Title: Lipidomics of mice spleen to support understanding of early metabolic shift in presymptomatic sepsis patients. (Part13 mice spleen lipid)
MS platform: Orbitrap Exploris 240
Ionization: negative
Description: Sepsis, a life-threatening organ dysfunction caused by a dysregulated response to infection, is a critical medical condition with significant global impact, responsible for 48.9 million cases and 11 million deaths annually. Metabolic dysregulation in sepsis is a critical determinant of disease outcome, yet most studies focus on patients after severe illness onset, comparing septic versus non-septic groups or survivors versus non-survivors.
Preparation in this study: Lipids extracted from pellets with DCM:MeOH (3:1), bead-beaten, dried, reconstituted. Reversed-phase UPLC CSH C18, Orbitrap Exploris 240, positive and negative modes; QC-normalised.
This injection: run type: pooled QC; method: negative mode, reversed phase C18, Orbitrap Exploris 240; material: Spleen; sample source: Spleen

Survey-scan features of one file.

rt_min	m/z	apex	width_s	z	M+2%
5.44	223.028	3.5e6	6	-	-
5.44	832.099	3.4e6	8	1	80
5.44	297.047	3.0e6	5	-	-
5.55	878.032	1.6e7	6	1	90
5.55	888.061	1.0e7	4	1	64
5.55	857.518	3.8e6	5	1	16
5.56	743.139	7.3e7	5	1	58
5.56	859.105	1.1e7	6	1	64
5.56	868.003	7.5e6	7	1	-
5.56	857.132	5.1e6	6	1	-
5.56	806.136	4.1e6	6	1	57
5.56	789.144	3.6e6	5	1	58
5.57	870.001	8.8e6	7	1	49
5.57	779.115	6.5e6	6	1	84
5.68	896.154	6.3e6	8	1	-
5.68	1028.049	4.7e6	5	1	107
5.68	1009.127	4.1e6	7	1	72
5.71	883.534	3.2e6	7	1	17
5.76	743.139	9.8e6	5	1	49
5.76	789.144	4.2e6	5	1	62
5.77	829.115	4.2e6	6	1	55
5.78	863.163	5.0e6	5	1	64
5.84	1009.127	6.1e6	7	1	75
5.84	1007.148	3.8e6	8	1	-
5.84	929.132	3.2e6	7	1	108
5.86	893.156	3.4e7	6	1	77
5.86	803.105	1.3e7	7	1	64
5.86	1028.049	6.7e6	6	1	105
5.86	1020.018	5.3e6	7	1	63
5.86	1018.020	4.3e6	6	1	-
5.91	769.148	4.2e6	6	1	47
5.94	939.161	3.1e6	6	1	69
5.99	789.144	5.9e7	6	1	62
5.99	743.139	5.5e7	6	1	59
5.99	779.116	1.4e7	6	1	85
5.99	870.001	1.2e7	7	1	48
5.99	857.132	1.1e7	7	1	-
5.99	859.104	1.0e7	7	1	64
5.99	878.032	8.4e6	8	1	92
5.99	806.136	5.0e6	7	1	62
5.99	1487.286	3.9e6	5	1	-
6.00	868.003	9.4e6	7	1	-
6.07	845.146	4.0e6	4	1	50
6.08	797.165	5.8e6	5	1	55
6.08	719.149	3.5e6	4	1	91
6.09	966.104	3.7e6	15	1	94
6.11	850.560	5.6e6	7	1	19
6.12	729.178	2.9e8	5	1	53
6.12	521.082	4.3e7	5	1	30
6.12	611.133	2.9e7	5	1	38
6.12	593.122	1.0e7	5	1	33
6.16	947.177	1.1e7	13	1	67
6.16	903.211	7.5e6	7	1	53
6.17	877.215	5.1e8	6	1	71
6.17	239.060	3.3e8	6	-	-
6.17	313.078	1.4e8	6	1	14
6.17	223.028	1.3e8	7	-	-
6.17	240.059	4.3e7	6	1	5
6.17	241.056	3.4e7	6	-	-
6.17	224.027	1.8e7	6	1	6
6.17	867.187	1.7e7	8	1	97
6.17	893.155	1.4e7	7	1	77
6.17	297.047	1.4e7	6	-	-
6.17	225.025	1.4e7	6	-	-
6.17	387.097	1.2e7	7	1	17
6.17	202.079	1.0e7	8	1	-
6.17	939.160	8.7e6	7	1	76
6.17	894.206	4.7e6	8	1	75
6.17	953.121	3.7e6	14	1	77
6.17	203.087	3.1e6	8	-	-
6.18	958.072	6.0e6	15	1	52
6.19	803.104	4.1e6	7	1	52
6.19	956.072	4.0e6	15	1	-
6.28	799.165	3.4e6	5	-	-
6.31	729.178	4.4e8	7	1	52
6.31	593.122	1.8e8	7	1	38
6.31	683.172	8.2e7	7	1	47
6.31	521.082	1.6e7	7	1	28
6.31	611.133	9.7e6	7	1	39
6.32	746.167	7.7e6	9	1	48
6.33	719.149	2.4e7	8	1	82
6.34	797.165	1.1e7	10	1	-
6.34	722.147	9.6e6	8	1	-
6.34	799.142	6.5e6	7	1	68
6.34	818.066	6.5e6	8	1	74
6.34	808.036	5.2e6	8	1	94
6.35	727.108	5.4e6	7	1	71
6.37	817.157	9.8e6	7	1	64
6.38	826.560	4.7e6	7	1	15
6.52	747.168	5.6e6	10	-	-
6.52	812.033	4.4e6	8	1	-
6.52	822.062	4.3e6	9	-	-
6.53	746.168	7.0e6	10	-	-
6.55	799.138	1.8e7	9	1	60
6.55	202.079	1.1e7	8	1	-
6.55	594.146	9.6e6	5	-	-
6.55	521.082	9.6e6	7	1	35
6.55	203.087	4.2e6	7	-	-
6.55	661.108	3.5e6	7	1	36
6.56	593.122	1.1e9	8	1	43
6.56	683.172	1.8e8	8	1	53
6.56	639.127	3.7e7	8	1	41
6.56	818.066	1.6e7	9	1	83
6.56	719.149	1.6e7	10	1	88
6.56	808.037	8.8e6	7	1	106
6.56	594.060	5.1e6	7	-	-
6.56	748.166	3.9e6	10	-	-
6.56	595.057	3.7e6	6	-	-
6.57	722.147	8.3e6	10	1	-
6.58	595.169	4.1e6	6	-	-
6.62	797.164	7.7e6	12	1	-
6.64	828.094	1.2e7	11	1	53
6.66	546.189	8.2e6	7	1	88
6.68	556.218	3.3e6	5	1	65
6.69	206.973	8.3e6	7	1	-
6.76	939.161	9.1e6	6	1	80
6.78	817.157	6.6e6	6	1	64
6.78	727.108	3.6e6	6	1	52
6.79	747.565	1.3e7	8	1	12
6.84	850.560	7.1e6	8	1	21
6.85	893.155	1.6e7	12	1	76
6.85	803.105	5.0e6	12	1	65
6.87	1007.148	4.1e6	12	1	87
6.93	750.529	3.2e6	9	1	12
7.07	834.528	7.4e6	9	1	17
7.17	906.118	4.6e6	9	1	81
7.17	898.087	4.5e6	9	1	49
7.17	896.089	3.9e6	9	1	-
7.19	887.193	1.0e7	9	1	59
7.19	776.544	7.6e6	9	1	12
7.23	817.158	3.4e6	10	1	67
7.28	885.549	2.4e7	7	1	16
7.28	893.155	3.8e6	14	1	-
7.30	297.047	3.1e6	7	-	-
7.31	223.028	3.5e6	8	-	-
7.35	826.560	3.2e7	8	1	14
7.35	762.508	7.7e6	8	1	14
7.37	803.196	3.1e6	9	1	60
7.40	206.973	4.7e6	12	1	2
7.51	922.077	1.0e7	7	1	98
7.52	932.105	1.6e7	8	1	66
7.52	947.181	1.1e7	11	1	62
7.52	903.152	1.0e7	7	1	71
7.52	896.187	5.6e6	8	1	65
7.53	869.165	1.3e7	10	1	107
7.54	788.523	4.6e6	10	1	17
7.55	833.189	2.4e7	8	1	66
7.55	789.144	1.6e7	8	1	56
7.55	815.178	6.5e6	8	1	-
7.55	202.079	4.6e6	10	1	-
7.56	743.139	2.7e8	8	1	59
7.56	817.155	9.2e6	8	1	62
7.56	852.575	8.9e6	11	1	18
7.56	727.108	6.0e6	9	1	51
7.60	810.528	8.4e6	9	1	17
7.62	803.196	1.2e7	7	1	56
7.66	667.141	9.8e7	7	1	51
7.66	802.560	3.6e7	9	1	13
7.66	595.101	2.5e7	6	1	41
7.66	593.122	3.7e6	8	1	-
7.68	713.146	6.9e6	7	1	49
7.69	902.113	1.1e7	9	1	64
7.69	793.168	5.0e6	8	1	86
7.70	873.159	8.6e6	17	1	57
7.73	892.084	8.0e6	8	1	88
7.84	843.167	4.5e6	7	1	57
7.87	786.528	3.3e6	9	1	-
7.88	743.139	2.3e7	7	1	57
7.88	828.575	8.6e6	11	1	15
7.88	833.189	7.9e6	7	1	66
7.88	567.088	4.8e6	7	1	33
7.88	947.181	4.6e6	9	1	65
7.88	869.165	4.5e6	8	1	104
7.88	521.082	4.0e6	7	1	29
7.89	893.155	6.3e6	14	1	76
7.89	879.194	5.7e6	8	1	70
7.89	803.105	3.0e6	8	1	67
7.91	738.508	1.2e7	8	1	12
7.95	1042.120	4.4e6	7	1	43
7.95	1040.122	4.0e6	7	1	-
7.98	1021.196	9.0e6	14	-	-
7.98	1023.196	7.6e6	14	1	-
8.03	953.130	4.6e6	8	1	68
8.03	1032.091	4.4e6	14	-	-
8.03	969.224	4.3e6	10	-	-
8.05	951.234	3.8e8	8	1	80
8.05	313.078	1.4e8	8	1	13
8.05	239.060	9.3e7	8	-	-
8.05	223.028	5.2e7	8	-	-
8.05	387.097	1.6e7	8	1	19
8.05	943.204	1.5e7	10	1	46
8.05	297.047	1.4e7	8	-	-
8.05	240.059	1.3e7	8	1	6
8.05	241.056	8.6e6	8	-	-
8.05	224.027	7.4e6	8	1	6
8.05	225.025	5.4e6	8	-	-
8.05	977.230	4.9e6	8	1	75
8.06	941.206	1.3e7	10	1	-
8.06	1022.197	8.3e6	14	-	-
8.06	968.224	5.4e6	10	-	-
8.06	970.223	4.2e6	10	-	-
8.06	1033.091	4.0e6	14	-	-
8.06	298.046	3.3e6	8	-	-
8.06	1030.092	3.3e6	14	1	-
8.07	461.116	9.0e6	8	1	28
8.07	507.121	4.3e6	7	1	24
8.09	202.079	7.6e6	14	-	-
8.09	579.070	3.2e6	8	1	36
8.13	764.522	1.1e7	11	1	13
8.15	743.139	3.7e8	9	1	58
8.15	789.144	3.2e7	8	1	56
8.16	833.189	3.9e7	11	1	67
8.16	815.178	1.0e7	9	1	69
8.19	797.603	6.5e6	9	1	15
8.21	869.165	1.3e7	10	1	106
8.21	903.152	6.7e6	7	1	69
8.21	896.186	4.6e6	10	1	70
8.22	947.181	1.0e7	12	1	78
8.22	932.105	7.8e6	8	1	70
8.22	922.076	6.7e6	7	1	104
8.22	714.508	4.6e6	9	1	15
8.27	567.088	9.4e6	9	1	34
8.27	879.194	3.1e6	8	1	71
8.28	521.082	6.0e6	9	1	28
8.31	667.141	1.1e7	8	1	53
8.32	746.512	1.9e7	8	1	13
8.37	893.155	7.2e6	10	1	73
8.54	772.528	3.8e6	13	1	15
8.69	812.581	3.3e6	10	1	15
8.75	743.139	3.3e6	13	1	56
8.87	838.596	4.8e6	11	1	15
8.98	1085.128	1.1e7	10	1	102
9.01	722.513	2.9e7	9	1	12
9.07	1021.200	3.5e6	8	1	82
9.08	1006.124	4.8e6	5	1	73
9.10	817.158	2.6e7	10	1	69
9.10	727.107	1.1e7	10	1	54
9.10	907.207	7.2e6	10	1	76
9.10	1027.160	4.4e6	14	1	-
9.11	1025.159	4.5e6	14	-	-
9.14	1026.161	4.3e6	15	-	-
9.15	953.122	4.7e6	10	1	80
9.18	778.560	4.1e7	10	1	13
9.18	748.528	8.6e6	14	1	-
9.21	206.973	5.2e6	26	1	2
9.47	1085.128	4.2e6	12	1	107
9.48	804.576	2.3e7	14	1	14
9.54	727.108	1.2e7	10	1	60
9.54	961.212	8.0e6	12	1	63
9.55	817.157	3.0e7	10	1	67
9.55	1006.124	3.2e6	14	1	74
9.57	907.207	1.1e7	8	1	77
9.57	1021.200	4.6e6	13	1	83
9.58	943.184	3.3e6	11	1	103
9.59	972.106	3.0e6	13	1	49
9.73	582.510	5.4e6	9	1	10
9.76	1085.128	3.9e6	10	1	101
9.77	790.539	9.7e6	10	-	-
9.79	854.591	1.3e7	11	1	-
9.80	791.542	4.8e6	11	1	-
9.85	803.105	1.5e7	11	1	67
9.85	830.591	4.1e6	14	1	-
9.90	1071.167	3.2e6	9	1	95
10.15	1074.093	3.4e6	10	1	46
10.15	1082.120	3.3e6	3	1	86
10.15	1037.117	3.1e6	3	1	52
10.17	893.155	9.8e6	12	1	77
10.19	965.195	1.7e7	8	1	87
10.19	875.145	6.6e6	8	1	74
10.21	830.591	9.1e6	12	1	15
10.29	1025.162	1.5e7	12	1	96
10.43	1096.217	7.2e6	25	1	-
10.43	1085.128	3.8e6	9	1	100
10.45	817.157	9.7e6	10	1	70
10.47	743.139	2.1e7	10	1	58
10.47	907.207	7.4e6	9	1	77
10.51	1051.249	4.1e6	12	1	-
10.52	1025.253	2.8e8	10	1	91
10.52	313.078	6.5e7	10	1	13
10.52	387.097	1.8e7	10	1	22
10.52	1017.223	1.5e7	13	1	48
10.52	1015.224	1.3e7	13	1	-
10.52	241.056	5.9e6	10	-	-
10.52	224.027	5.7e6	10	1	7
10.52	202.079	5.3e6	13	1	-
10.52	225.025	4.3e6	10	-	-
10.53	239.060	6.0e7	10	-	-
10.53	223.028	4.4e7	10	-	-
10.53	766.539	3.6e7	10	1	14
10.53	297.047	8.1e6	10	-	-
10.53	1042.242	7.7e6	11	1	84
10.53	240.059	7.6e6	10	-	-
10.53	1093.239	3.5e6	12	1	-
10.60	1095.216	8.0e6	24	-	-
10.60	1026.174	3.2e6	7	-	-
10.62	595.101	4.5e6	8	1	39
10.62	1098.215	4.2e6	25	-	-
10.67	1116.139	5.3e6	17	1	46
10.67	1114.140	4.6e6	18	1	-
10.68	1104.111	3.5e6	34	1	-
10.71	893.155	4.6e6	10	1	71
10.72	1106.110	5.0e6	34	1	64
10.72	965.195	4.0e6	10	1	88
10.98	742.539	4.9e6	11	1	13
11.07	750.544	5.8e6	11	1	13
11.10	774.544	3.6e6	11	1	-
11.15	206.973	4.3e6	26	1	-
11.19	1025.162	6.8e6	16	1	97
11.19	790.596	3.6e6	15	1	13
11.44	743.139	5.9e6	10	1	54
11.44	988.046	3.3e6	12	1	57
12.00	750.544	8.2e6	13	1	14
12.13	1011.200	8.4e6	11	1	87
12.23	1025.162	4.5e6	14	-	-
12.23	1027.161	4.4e6	14	1	-
12.26	1026.162	4.4e6	14	-	-
12.52	1046.124	4.8e6	18	1	57
12.52	1054.155	3.8e6	14	1	101
12.52	1044.126	3.5e6	18	-	-
12.56	1045.127	3.1e6	18	-	-
12.59	1035.230	5.9e6	14	1	78
12.59	1025.162	4.7e6	10	1	95
12.59	855.659	3.3e6	13	1	-
12.79	1092.058	4.4e6	11	1	57
12.79	1103.087	3.5e6	12	-	-
12.81	1011.200	1.3e7	12	1	87
12.81	1081.180	4.8e6	14	1	63
12.82	1003.170	4.7e6	12	1	47
12.82	1079.187	4.1e6	14	1	-
12.82	1001.172	3.9e6	12	1	-
12.86	794.570	3.7e6	13	1	-
13.05	1102.087	4.4e6	8	-	-
13.05	1100.089	3.9e6	8	1	-
13.05	1029.191	3.1e6	6	-	-
13.06	1030.191	3.5e6	8	1	33
13.07	966.195	2.4e7	7	-	-
13.07	875.145	9.8e6	6	1	72
13.07	1001.171	3.2e6	8	1	-
13.16	593.122	5.5e6	4	1	38
13.18	1169.243	7.1e6	7	1	60
13.19	1099.272	4.8e8	4	1	103
13.19	239.060	1.7e8	4	-	-
13.19	223.028	1.4e8	4	-	-
13.19	313.078	6.8e7	4	1	14
13.19	1091.242	3.3e7	4	1	50
13.19	1089.243	2.6e7	4	1	-
13.19	224.027	1.7e7	4	1	9
13.19	225.025	1.4e7	4	-	-
13.19	297.047	1.1e7	4	-	-
13.19	1117.266	1.0e7	4	1	68
13.19	1116.267	8.3e6	3	-	-
13.19	1167.258	4.4e6	5	1	-
13.19	1125.269	3.6e6	4	1	98
13.20	387.097	2.2e7	4	1	22
13.20	240.059	2.0e7	4	1	5
13.20	1115.210	1.9e7	4	1	82
13.20	202.079	1.6e7	5	1	-
13.20	241.056	1.6e7	4	-	-
13.20	203.087	4.4e6	5	-	-
13.21	1026.162	5.6e7	5	-	-
13.21	1028.160	3.4e7	5	1	26
13.22	965.195	1.2e8	4	1	86
13.22	875.144	4.5e7	4	1	71
13.22	1071.167	2.9e7	6	1	91
13.22	803.105	7.2e6	5	1	61
13.22	893.155	7.0e6	8	1	64
13.23	744.554	7.5e6	5	1	17
13.23	1086.220	6.3e6	4	1	58
13.23	1085.218	5.7e6	4	-	-
13.26	1011.200	1.9e7	5	1	85
13.26	1085.128	7.2e6	8	1	107
13.30	1161.218	6.0e6	4	1	105
13.31	1003.170	3.9e6	7	-	-
13.42	1025.162	1.0e8	5	1	91
13.42	778.575	7.2e6	4	1	17
13.42	1139.154	4.3e6	5	1	102
13.42	935.112	4.0e6	5	1	88
13.42	1063.137	3.4e6	6	1	54
13.43	1061.138	3.0e6	5	1	-
13.44	951.234	1.8e7	3	1	80
13.46	1011.200	4.0e7	7	1	91
13.46	995.259	3.5e6	3	1	91
13.47	1079.187	7.1e6	7	1	88
13.49	1003.170	9.8e6	6	1	45
13.49	1001.171	8.5e6	6	1	-
13.49	1153.187	3.2e6	13	1	48
13.50	970.190	1.5e7	4	1	-
13.50	1100.089	3.3e6	5	1	109
13.50	1030.184	3.2e6	4	1	40
13.55	951.234	1.3e8	4	1	79
13.55	815.178	1.1e7	4	-	-
13.55	905.228	9.6e6	4	1	79
13.55	816.179	9.4e6	4	-	-
13.55	941.205	8.3e6	3	1	104
13.55	817.177	7.9e6	3	1	23
13.55	1019.221	7.3e6	3	1	79
13.55	743.139	5.4e6	4	1	59
13.55	593.122	5.0e6	4	1	37
13.58	965.195	1.7e8	3	1	87
13.58	803.105	1.3e7	3	1	58
